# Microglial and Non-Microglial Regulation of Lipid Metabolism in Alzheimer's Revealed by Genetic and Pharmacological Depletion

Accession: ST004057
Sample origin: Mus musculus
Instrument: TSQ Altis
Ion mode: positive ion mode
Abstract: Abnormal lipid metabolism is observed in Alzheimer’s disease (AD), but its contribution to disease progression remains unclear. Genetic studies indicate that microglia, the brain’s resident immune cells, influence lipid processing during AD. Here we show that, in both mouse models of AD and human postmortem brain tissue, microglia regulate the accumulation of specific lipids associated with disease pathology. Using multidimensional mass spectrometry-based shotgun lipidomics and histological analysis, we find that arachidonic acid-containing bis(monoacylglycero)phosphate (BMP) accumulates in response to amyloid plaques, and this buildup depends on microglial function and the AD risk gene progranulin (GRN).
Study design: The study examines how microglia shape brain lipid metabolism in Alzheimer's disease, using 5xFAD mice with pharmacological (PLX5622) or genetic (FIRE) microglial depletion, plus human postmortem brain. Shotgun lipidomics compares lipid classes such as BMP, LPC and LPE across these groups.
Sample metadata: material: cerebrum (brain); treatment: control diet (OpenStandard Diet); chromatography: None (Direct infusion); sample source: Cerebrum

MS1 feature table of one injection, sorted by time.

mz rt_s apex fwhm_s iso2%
865.1 329 2.2e5 34 -
882.5 330 2.2e5 14 -
608.9 330 1.8e5 6 -
608.1 330 1.2e5 6 -
960.4 331 2.0e5 10 -
985.2 331 1.6e5 6 -
672.3 332 2.1e5 9 -
986.4 333 2.1e5 4 -
607.5 333 2.2e5 31 -
706.1 333 1.9e5 14 -
636.3 333 1.6e5 6 -
949.2 334 2.2e5 23 -
948.2 334 2.0e5 6 -
664.3 334 1.8e5 8 -
647.1 335 2.2e5 10 -
650.0 335 2.1e5 10 -
610.5 335 1.6e5 4 -
624.8 336 1.9e5 10 -
665.9 337 1.9e5 13 -
918.7 337 2.1e5 4 -
892.2 337 1.9e5 7 -
926.5 338 2.2e5 6 -
904.1 338 2.1e5 4 -
948.7 339 2.1e5 38 -
921.3 339 1.8e5 10 -
626.1 339 1.5e5 6 -
667.8 340 1.9e5 7 -
612.8 340 1.0e5 6 -
916.1 341 2.1e5 5 -
907.8 342 2.2e5 10 -
666.5 342 1.8e5 25 -
656.1 343 1.3e5 5 -
712.8 344 2.2e5 5 -
939.3 344 2.1e5 12 -
927.5 344 1.9e5 4 -
720.2 345 1.9e5 3 -
909.3 345 1.9e5 12 -
640.6 345 1.8e5 7 -
626.4 345 2.0e5 9 -
654.9 346 2.1e5 5 -
634.7 346 2.1e5 10 -
606.5 346 1.8e5 21 -
952.0 347 2.0e5 10 -
649.7 347 1.7e5 6 -
668.8 347 1.0e5 6 -
852.9 349 2.0e5 12 -
610.6 349 1.8e5 14 -
974.3 349 2.1e5 20 -
892.0 349 2.0e5 6 -
880.1 351 2.1e5 22 -
823.2 351 1.9e5 3 -
954.8 352 2.2e5 11 -
990.4 353 1.9e5 5 -
684.3 353 1.9e5 26 -
665.3 354 2.1e5 32 -
727.2 354 2.2e5 10 -
857.1 354 1.9e5 7 -
651.9 355 2.1e5 6 -
992.9 355 1.8e5 6 -
989.5 356 2.1e5 8 -
636.5 356 1.9e5 14 -
608.7 357 1.8e5 14 -
634.7 358 2.0e5 5 -
622.7 358 1.7e5 22 -
641.8 358 1.6e5 3 -
666.9 360 2.0e5 22 -
618.9 360 2.0e5 6 -
880.1 361 1.9e5 8 -
656.8 361 1.6e5 13 -
986.1 362 2.2e5 14 -
624.8 363 2.0e5 11 -
650.7 363 1.9e5 11 -
648.6 364 2.1e5 9 -
999.6 364 1.2e5 10 -
910.4 365 2.2e5 9 -
677.1 365 2.2e5 10 -
939.0 365 2.0e5 8 -
638.6 365 2.0e5 14 -
662.0 366 2.1e5 8 -
934.2 366 1.9e5 6 -
640.8 366 1.7e5 6 -
988.2 367 2.2e5 16 -
885.1 369 2.2e5 4 -
981.4 369 2.2e5 10 -
668.4 369 1.9e5 44 -
671.9 370 2.2e5 8 -
930.2 370 2.1e5 10 -
606.6 370 2.1e5 6 -
703.2 371 2.1e5 12 -
666.0 373 2.1e5 24 -
648.8 374 2.1e5 6 -
906.0 374 1.6e5 4 -
612.0 375 2.0e5 18 -
607.7 375 2.0e5 5 -
919.3 375 1.6e5 9 -
622.7 376 2.2e5 11 -
641.9 376 1.7e5 6 -
950.4 377 2.2e5 11 -
990.2 377 2.1e5 14 -
664.0 378 2.2e5 10 -
913.1 378 2.0e5 8 -
932.2 378 2.2e5 6 -
608.6 378 2.1e5 16 -
610.0 378 1.7e5 8 -
903.1 379 2.1e5 14 -
967.5 380 2.2e5 7 -
678.0 380 2.0e5 43 -
960.6 381 2.2e5 17 -
938.1 381 2.1e5 32 -
651.0 381 2.1e5 6 -
955.3 382 2.2e5 10 -
655.9 382 1.9e5 5 -
958.4 382 2.1e5 6 -
907.1 383 2.0e5 13 -
639.7 383 1.5e5 6 -
852.3 384 2.1e5 11 -
704.0 384 2.1e5 7 -
981.1 385 2.1e5 20 -
684.8 386 2.2e5 9 -
606.9 386 2.1e5 10 -
607.6 388 1.7e5 5 -
670.8 390 1.7e5 6 -
642.0 390 1.8e5 7 -
868.2 391 2.1e5 5 -
994.5 394 1.9e5 5 -
651.8 395 1.9e5 8 -
690.0 395 1.8e5 8 -
705.0 396 2.1e5 9 -
706.1 396 1.8e5 5 -
958.1 397 2.0e5 6 -
608.6 398 2.0e5 10 -
994.5 402 2.1e5 7 -
984.3 402 2.0e5 14 -
609.0 403 2.1e5 9 -
872.1 404 2.1e5 14 -
622.2 405 1.8e5 10 -
946.0 406 2.2e5 7 -
620.0 408 2.2e5 5 -
965.4 408 2.1e5 13 -
939.0 408 2.0e5 7 -
974.2 409 2.1e5 9 -
949.0 410 2.2e5 6 -
859.2 413 2.2e5 10 -
664.2 414 1.7e5 6 -
623.7 415 2.0e5 4 -
